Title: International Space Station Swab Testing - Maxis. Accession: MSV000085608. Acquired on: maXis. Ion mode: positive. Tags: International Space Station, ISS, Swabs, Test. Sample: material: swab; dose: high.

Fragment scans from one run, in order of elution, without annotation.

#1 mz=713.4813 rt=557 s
115.077 : 16
117.092 : 9
389.255 : 8
445.279 : 11
690.478 : 38
690.983 : 43
691.481 : 11
709.966 : 15
710.470 : 12
713.480 : 999

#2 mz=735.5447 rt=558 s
87.045 : 309
99.082 : 338
108.086 : 616
115.077 : 325
117.092 : 999
137.108 : 449
157.123 : 415
175.134 : 804
233.177 : 225
570.493 : 109

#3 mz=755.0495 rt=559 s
117.092 : 839
157.105 : 567
175.135 : 831
389.255 : 672
447.295 : 686
505.341 : 999
563.384 : 691
621.426 : 625
679.465 : 627
753.489 : 609

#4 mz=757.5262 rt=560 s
117.092 : 7
175.134 : 5
389.254 : 7
447.295 : 8
505.338 : 8
563.386 : 6
757.526 : 999

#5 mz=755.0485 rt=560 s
117.093 : 855
175.134 : 723
186.127 : 490
389.255 : 799
447.297 : 999
505.341 : 639
563.383 : 635
621.427 : 564
679.466 : 537
737.513 : 483

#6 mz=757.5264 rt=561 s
117.092 : 7
175.134 : 7
447.297 : 7
505.340 : 5
757.526 : 999

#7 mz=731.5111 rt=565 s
87.046 : 985
115.076 : 326
117.091 : 500
157.122 : 466
203.130 : 400
359.207 : 359
417.250 : 451
475.297 : 393
568.499 : 999
569.501 : 526

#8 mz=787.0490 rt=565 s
117.090 : 14
175.134 : 16
260.238 : 26
505.341 : 13
756.517 : 12
757.525 : 29
758.025 : 22
758.528 : 16
785.533 : 22
787.049 : 999

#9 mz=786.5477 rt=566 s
117.092 : 8
233.174 : 7
260.242 : 5
389.256 : 11
447.296 : 11
505.337 : 7
737.507 : 7
757.523 : 14
758.024 : 7
786.547 : 999

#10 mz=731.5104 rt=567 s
87.045 : 999
115.076 : 304
117.093 : 302
203.129 : 480
341.198 : 285
359.206 : 332
417.249 : 413
475.292 : 451
533.336 : 365
568.499 : 451

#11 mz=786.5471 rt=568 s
117.093 : 6
175.134 : 7
389.256 : 8
447.295 : 8
505.340 : 7
563.384 : 8
679.464 : 5
786.547 : 999

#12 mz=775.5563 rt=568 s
117.092 : 999
175.134 : 692
186.125 : 424
389.254 : 830
447.296 : 857
505.339 : 768
563.381 : 539
621.423 : 578
679.466 : 487
737.509 : 462

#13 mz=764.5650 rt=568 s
87.044 : 299
99.082 : 335
108.086 : 842
115.076 : 405
117.092 : 992
137.107 : 401
157.124 : 607
166.129 : 196
175.134 : 999
233.176 : 424

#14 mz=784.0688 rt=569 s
117.092 : 586
175.134 : 638
186.124 : 631
233.176 : 513
389.254 : 999
447.297 : 942
505.339 : 972
563.382 : 726
621.424 : 866
737.511 : 516

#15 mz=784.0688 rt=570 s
117.091 : 594
175.134 : 653
186.125 : 396
389.254 : 842
447.298 : 999
505.340 : 779
563.379 : 749
621.422 : 645
679.464 : 569
737.509 : 408

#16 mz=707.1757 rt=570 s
223.065 : 76
301.060 : 55
355.075 : 67
356.075 : 102
357.071 : 114
358.069 : 53
365.139 : 370
366.142 : 119
373.107 : 54
707.176 : 999

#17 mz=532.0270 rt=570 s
80.948 : 46
174.072 : 44
249.065 : 56
313.200 : 50
337.104 : 85
347.170 : 42
445.489 : 41
529.401 : 45
532.027 : 999

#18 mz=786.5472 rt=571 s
117.092 : 8
175.135 : 6
389.254 : 6
447.297 : 7
505.339 : 7
563.381 : 7
621.424 : 5
679.467 : 5
786.547 : 999

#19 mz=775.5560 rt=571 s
117.092 : 999
175.134 : 779
233.176 : 473
389.255 : 992
447.296 : 936
505.338 : 905
563.380 : 739
621.424 : 731
679.466 : 696
737.510 : 537

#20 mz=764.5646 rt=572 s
87.045 : 288
99.081 : 255
108.086 : 719
115.076 : 462
117.092 : 999
137.108 : 319
157.123 : 387
166.128 : 143
175.134 : 871
233.176 : 353

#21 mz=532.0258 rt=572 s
123.044 : 49
143.067 : 34
174.074 : 66
184.891 : 51
189.004 : 32
203.096 : 39
275.160 : 32
307.104 : 31
337.105 : 32
532.026 : 999

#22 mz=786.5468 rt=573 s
117.092 : 7
175.133 : 6
389.255 : 6
447.296 : 10
505.339 : 7
563.380 : 7
621.426 : 6
679.468 : 5
786.547 : 999

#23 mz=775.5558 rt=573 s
115.076 : 512
117.092 : 932
175.134 : 673
389.253 : 861
447.296 : 999
505.339 : 793
563.382 : 702
621.424 : 651
679.466 : 558
772.024 : 666

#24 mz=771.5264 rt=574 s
115.076 : 212
117.092 : 232
175.134 : 168
389.255 : 222
447.296 : 231
505.339 : 205
563.381 : 217
621.425 : 171
737.508 : 165
771.523 : 999

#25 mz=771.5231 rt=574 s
115.076 : 119
117.092 : 136
175.134 : 87
389.255 : 134
447.296 : 128
505.340 : 107
563.382 : 100
621.423 : 90
679.468 : 83
771.522 : 999

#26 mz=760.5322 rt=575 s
87.045 : 999
99.082 : 463
108.087 : 468
115.077 : 631
117.092 : 687
157.122 : 438
175.133 : 683
417.246 : 449
475.293 : 404
757.525 : 383

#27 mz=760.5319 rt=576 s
87.045 : 999
108.086 : 323
115.076 : 356
117.091 : 396
157.122 : 312
175.133 : 357
261.171 : 276
417.249 : 318
475.291 : 384
758.030 : 260

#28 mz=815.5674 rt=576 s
117.091 : 8
337.107 : 8
447.292 : 10
505.343 : 10
563.379 : 10
785.530 : 9
786.543 : 26
787.047 : 27
787.550 : 14
815.568 : 999

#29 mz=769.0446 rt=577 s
87.045 : 313
115.076 : 259
117.091 : 315
175.134 : 241
475.286 : 200
621.422 : 210
748.521 : 999
749.023 : 656
765.515 : 369
766.515 : 318

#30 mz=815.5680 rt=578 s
117.092 : 9
175.135 : 8
389.251 : 6
447.293 : 9
505.339 : 7
563.375 : 7
737.513 : 8
786.544 : 14
787.045 : 7
815.568 : 999

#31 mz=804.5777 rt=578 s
117.092 : 982
175.134 : 696
186.125 : 527
389.253 : 849
447.296 : 999
505.338 : 895
563.383 : 774
621.425 : 947
679.465 : 487
737.511 : 546

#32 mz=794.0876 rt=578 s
87.045 : 329
99.081 : 273
108.087 : 524
115.075 : 260
117.092 : 999
137.107 : 288
157.123 : 264
175.133 : 688
233.177 : 406
792.525 : 190

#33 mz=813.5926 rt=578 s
117.092 : 624
175.134 : 597
186.124 : 492
233.176 : 539
389.255 : 806
447.297 : 732
505.337 : 999
563.377 : 555
621.423 : 593
679.466 : 528

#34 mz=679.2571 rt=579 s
337.108 : 451
338.111 : 96
365.139 : 999
366.141 : 195
367.145 : 42
677.480 : 61

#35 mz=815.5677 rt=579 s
117.092 : 7
175.134 : 7
389.254 : 7
447.295 : 10
505.337 : 6
563.380 : 7
621.422 : 5
679.470 : 5
815.567 : 999

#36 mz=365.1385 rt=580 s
80.952 : 42
243.100 : 85
284.297 : 223
285.296 : 63
363.218 : 38
365.137 : 999

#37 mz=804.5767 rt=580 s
117.092 : 857
175.134 : 839
186.125 : 536
389.254 : 940
447.296 : 999
505.338 : 875
563.381 : 764
621.423 : 673
679.465 : 619
737.510 : 492

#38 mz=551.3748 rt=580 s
117.092 : 14
126.097 : 27
138.092 : 29
156.102 : 21
175.107 : 12
232.118 : 14
337.110 : 20
447.300 : 16
536.477 : 29
551.373 : 999

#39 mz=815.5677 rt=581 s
117.092 : 7
175.133 : 6
389.257 : 7
447.296 : 8
505.338 : 8
563.379 : 7
621.423 : 7
679.463 : 6
737.508 : 6
815.568 : 999

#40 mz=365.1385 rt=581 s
80.947 : 51
99.043 : 39
121.102 : 43
237.107 : 40
243.101 : 95
284.305 : 74
365.137 : 999

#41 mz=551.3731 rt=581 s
138.091 : 25
156.101 : 24
175.134 : 11
215.148 : 11
337.105 : 18
365.145 : 12
389.252 : 22
505.337 : 14
536.476 : 15
551.374 : 999

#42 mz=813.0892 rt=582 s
117.091 : 614
175.133 : 675
186.126 : 542
389.255 : 755
447.296 : 999
505.338 : 934
563.384 : 986
621.421 : 818
679.471 : 610
737.511 : 550

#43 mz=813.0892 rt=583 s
117.092 : 652
175.134 : 591
186.124 : 447
389.254 : 747
447.295 : 971
505.338 : 999
563.380 : 732
621.422 : 588
679.462 : 579
737.512 : 529

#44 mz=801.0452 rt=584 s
115.076 : 216
117.092 : 329
175.133 : 231
389.253 : 265
447.297 : 338
505.338 : 267
563.380 : 245
621.423 : 249
679.468 : 215
801.046 : 999

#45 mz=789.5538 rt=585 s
87.046 : 634
99.081 : 326
108.086 : 489
115.076 : 705
117.092 : 999
157.123 : 347
175.134 : 928
233.176 : 373
786.545 : 620
787.048 : 568

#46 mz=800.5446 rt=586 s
115.076 : 57
117.091 : 84
175.133 : 65
389.253 : 83
447.296 : 73
505.341 : 78
563.380 : 57
621.424 : 70
737.509 : 52
800.542 : 999

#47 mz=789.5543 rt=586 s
87.044 : 853
108.086 : 521
115.076 : 642
117.091 : 999
157.122 : 546
175.134 : 859
233.175 : 520
417.246 : 463
786.541 : 507
787.040 : 436

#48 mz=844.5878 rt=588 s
175.131 : 12
337.107 : 11
505.339 : 12
506.344 : 7
563.383 : 9
679.469 : 10
815.567 : 33
816.074 : 27
816.567 : 12
844.589 : 999

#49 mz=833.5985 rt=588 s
115.076 : 473
117.092 : 774
175.135 : 468
389.254 : 554
447.297 : 765
505.339 : 999
563.380 : 547
621.424 : 574
679.466 : 540
737.517 : 428

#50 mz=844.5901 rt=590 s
117.092 : 9
175.133 : 8
389.256 : 7
447.296 : 10
505.337 : 8
563.383 : 8
621.425 : 10
679.466 : 6
737.516 : 6
844.589 : 999

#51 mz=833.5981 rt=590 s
117.092 : 894
175.134 : 891
233.176 : 429
389.253 : 776
447.296 : 999
505.340 : 837
563.380 : 646
621.425 : 588
679.467 : 663
737.507 : 478

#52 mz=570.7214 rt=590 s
140.070 : 32
158.082 : 45
176.091 : 19
284.815 : 12
389.254 : 16
411.368 : 12
447.296 : 17
505.338 : 12
552.475 : 25
570.721 : 999

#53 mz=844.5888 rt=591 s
117.091 : 7
186.126 : 9
389.254 : 9
447.294 : 9
505.339 : 10
563.382 : 11
621.422 : 9
679.466 : 9
737.509 : 8
844.589 : 999

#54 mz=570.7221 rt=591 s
140.073 : 13
158.084 : 12
313.200 : 9
337.117 : 8
389.257 : 12
409.268 : 11
445.279 : 9
447.292 : 15
563.383 : 16
570.721 : 999

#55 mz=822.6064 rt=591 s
87.045 : 272
99.081 : 303
108.086 : 681
115.076 : 487
117.092 : 999
137.108 : 312
157.123 : 509
166.129 : 220
175.134 : 999
233.176 : 477

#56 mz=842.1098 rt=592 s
117.091 : 785
175.134 : 653
186.124 : 607
389.251 : 787
447.297 : 999
505.338 : 920
563.381 : 848
621.423 : 819
679.467 : 801
737.505 : 638

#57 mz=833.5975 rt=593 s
117.092 : 905
175.134 : 762
233.175 : 478
389.253 : 843
447.296 : 999
505.339 : 740
563.380 : 742
621.424 : 727
679.466 : 599
737.508 : 597

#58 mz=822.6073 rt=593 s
87.045 : 253
99.081 : 244
108.086 : 796
115.076 : 501
117.092 : 928
137.107 : 281
157.122 : 463
166.129 : 287
175.133 : 999
233.176 : 491

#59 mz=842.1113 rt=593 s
117.092 : 764
175.134 : 861
186.124 : 489
389.255 : 762
447.296 : 990
505.338 : 999
563.380 : 995
621.424 : 908
679.468 : 880
737.508 : 804

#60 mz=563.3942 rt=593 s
117.092 : 181
331.209 : 157
337.106 : 169
371.242 : 193
380.249 : 220
389.255 : 289
409.269 : 170
447.298 : 397
467.312 : 228
561.416 : 999
